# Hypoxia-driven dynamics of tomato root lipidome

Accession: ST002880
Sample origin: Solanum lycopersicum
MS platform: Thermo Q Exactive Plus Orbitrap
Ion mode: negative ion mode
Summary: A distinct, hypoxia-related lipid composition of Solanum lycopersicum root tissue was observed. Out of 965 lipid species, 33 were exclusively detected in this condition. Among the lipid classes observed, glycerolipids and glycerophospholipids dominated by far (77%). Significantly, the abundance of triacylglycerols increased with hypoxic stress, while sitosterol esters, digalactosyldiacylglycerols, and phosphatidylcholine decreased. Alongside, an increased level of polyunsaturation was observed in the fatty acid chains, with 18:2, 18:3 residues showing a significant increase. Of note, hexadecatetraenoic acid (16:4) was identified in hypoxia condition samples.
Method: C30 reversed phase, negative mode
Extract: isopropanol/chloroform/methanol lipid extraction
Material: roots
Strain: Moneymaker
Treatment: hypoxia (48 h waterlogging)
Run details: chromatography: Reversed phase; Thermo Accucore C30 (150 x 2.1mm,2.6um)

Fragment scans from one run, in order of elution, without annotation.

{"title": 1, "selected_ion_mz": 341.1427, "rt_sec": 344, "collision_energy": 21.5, "mz_values": [75.0072, 89.9244, 90.9320, 116.9269, 146.9225, 149.9357, 177.8609, 180.8572, 192.9281, 193.9260, 206.8739, 207.8716, 237.3009, 258.2393, 329.1397, 331.9322, 341.1428], "intensity_values": [5, 6, 7, 9, 22, 17, 3, 4, 17, 16, 11, 9, 3, 3, 3, 3, 100]}

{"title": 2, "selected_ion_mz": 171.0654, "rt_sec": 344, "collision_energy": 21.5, "mz_values": [67.0059, 105.0976, 127.0753, 127.1114, 171.0652], "intensity_values": [10, 11, 100, 20, 47]}

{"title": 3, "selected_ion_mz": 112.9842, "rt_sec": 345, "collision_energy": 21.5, "mz_values": [68.9942, 112.9842], "intensity_values": [100, 10]}

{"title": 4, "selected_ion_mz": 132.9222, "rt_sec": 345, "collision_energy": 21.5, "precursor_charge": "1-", "mz_values": [100.9322, 115.9193, 116.9196, 132.9221], "intensity_values": [8, 100, 4, 20]}

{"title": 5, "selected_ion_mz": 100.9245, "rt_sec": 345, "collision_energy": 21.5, "mz_values": [99.9243, 100.9246, 100.9322, 100.9667], "intensity_values": [31, 31, 100, 1]}

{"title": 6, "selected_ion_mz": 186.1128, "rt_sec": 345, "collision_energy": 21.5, "mz_values": [77.0299, 125.0960, 127.8880, 139.8884, 142.0943, 142.8973, 158.8920, 186.1127], "intensity_values": [3, 66, 4, 5, 4, 7, 12, 100]}

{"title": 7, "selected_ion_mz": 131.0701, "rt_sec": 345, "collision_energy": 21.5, "mz_values": [85.0645, 87.0437, 98.9378, 99.9243, 99.9600, 113.9249, 131.0702], "intensity_values": [8, 22, 10, 46, 4, 100, 14]}

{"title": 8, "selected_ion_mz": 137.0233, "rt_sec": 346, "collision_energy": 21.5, "mz_values": [93.0334, 137.0232], "intensity_values": [91, 100]}

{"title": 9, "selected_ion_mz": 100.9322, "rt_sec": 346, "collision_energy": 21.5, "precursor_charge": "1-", "mz_values": [83.9293, 100.9321], "intensity_values": [1, 100]}

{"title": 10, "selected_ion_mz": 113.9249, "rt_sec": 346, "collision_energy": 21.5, "mz_values": [68.9942, 69.9976, 70.8989, 70.9031, 97.9299, 113.9249], "intensity_values": [22, 22, 4, 1, 12, 100]}

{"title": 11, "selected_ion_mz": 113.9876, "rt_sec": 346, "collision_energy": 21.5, "mz_values": [57.9532, 68.9942, 69.9976, 70.0119, 97.9298, 113.9879], "intensity_values": [4, 100, 82, 28, 59, 21]}

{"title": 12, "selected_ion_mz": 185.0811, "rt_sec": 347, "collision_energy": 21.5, "mz_values": [99.1334, 123.0809, 125.0961, 140.8990, 141.0909, 143.9821, 156.8935, 185.0815], "intensity_values": [10, 10, 21, 35, 100, 12, 72, 58]}

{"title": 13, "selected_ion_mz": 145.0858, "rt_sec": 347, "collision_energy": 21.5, "mz_values": [99.9246, 100.9322, 101.9324, 115.9194, 116.9193, 116.9272], "intensity_values": [6, 81, 10, 100, 12, 5]}

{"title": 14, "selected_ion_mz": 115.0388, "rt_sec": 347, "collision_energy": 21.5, "mz_values": [68.9943, 97.9298, 99.9243], "intensity_values": [9, 12, 100]}

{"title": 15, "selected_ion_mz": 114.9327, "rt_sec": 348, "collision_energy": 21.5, "mz_values": [68.9943, 97.9299, 99.9243, 114.9328], "intensity_values": [10, 8, 81, 100]}

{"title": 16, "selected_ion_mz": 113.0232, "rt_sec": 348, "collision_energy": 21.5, "mz_values": [68.9942], "intensity_values": [100]}

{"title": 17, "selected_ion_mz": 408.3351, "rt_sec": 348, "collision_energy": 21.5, "mz_values": [56.7014, 70.4180, 95.8935, 97.2668, 101.8875, 105.3214, 160.5253, 225.6839, 241.1429, 246.7118], "intensity_values": [12, 100, 14, 11, 10, 11, 12, 12, 13, 13]}

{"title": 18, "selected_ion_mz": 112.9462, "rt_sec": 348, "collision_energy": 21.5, "mz_values": [68.9942], "intensity_values": [100]}

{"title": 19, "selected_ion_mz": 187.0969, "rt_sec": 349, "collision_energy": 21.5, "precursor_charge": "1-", "mz_values": [98.9375, 99.9242, 113.9249, 115.9188, 116.9271, 125.0959, 142.8971, 142.9282, 143.8976, 158.8924, 159.8932, 187.0969], "intensity_values": [3, 3, 7, 2, 3, 44, 3, 2, 5, 6, 9, 100]}

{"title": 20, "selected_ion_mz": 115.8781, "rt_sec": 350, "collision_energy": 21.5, "mz_values": [99.9243, 115.8762], "intensity_values": [100, 5]}

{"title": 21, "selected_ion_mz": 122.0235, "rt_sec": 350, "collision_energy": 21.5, "mz_values": [94.0284, 119.8941, 122.0234], "intensity_values": [28, 8, 100]}

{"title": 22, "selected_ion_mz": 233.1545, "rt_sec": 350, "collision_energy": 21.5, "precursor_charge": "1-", "mz_values": [73.0058, 83.0487, 83.8800, 92.8748, 108.0125, 129.0178, 159.0654, 166.8723, 188.9407, 233.1542], "intensity_values": [1, 2, 1, 1, 1, 1, 1, 1, 1, 100]}

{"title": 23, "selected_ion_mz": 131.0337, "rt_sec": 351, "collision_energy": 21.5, "mz_values": [85.0643, 87.0437, 98.9377, 99.9244, 113.9249, 121.9329, 131.0339], "intensity_values": [9, 18, 6, 47, 100, 4, 13]}

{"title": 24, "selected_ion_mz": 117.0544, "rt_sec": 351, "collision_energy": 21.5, "mz_values": [99.9243, 100.9244], "intensity_values": [100, 16]}

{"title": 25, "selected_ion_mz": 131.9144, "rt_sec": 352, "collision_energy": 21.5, "mz_values": [99.9243, 100.9322, 115.9193], "intensity_values": [11, 5, 100]}

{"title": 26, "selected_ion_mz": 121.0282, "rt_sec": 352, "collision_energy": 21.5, "mz_values": [69.8782, 94.0283, 121.0282], "intensity_values": [18, 3, 100]}

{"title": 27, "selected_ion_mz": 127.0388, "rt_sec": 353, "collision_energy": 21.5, "mz_values": [58.7635, 70.5642, 83.0486, 104.9868], "intensity_values": [16, 100, 45, 16]}

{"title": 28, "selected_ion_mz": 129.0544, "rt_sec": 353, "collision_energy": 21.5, "mz_values": [55.9197, 84.9839, 85.0279, 99.9243, 129.0545], "intensity_values": [23, 27, 68, 100, 45]}

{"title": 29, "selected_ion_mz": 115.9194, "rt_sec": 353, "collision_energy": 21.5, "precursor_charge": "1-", "mz_values": [99.9243, 115.9193], "intensity_values": [11, 100]}

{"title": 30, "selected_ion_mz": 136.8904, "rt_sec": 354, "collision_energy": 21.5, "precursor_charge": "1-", "mz_values": [58.0111, 87.0837, 93.0331, 93.0440, 136.8905], "intensity_values": [1, 1, 8, 2, 100]}
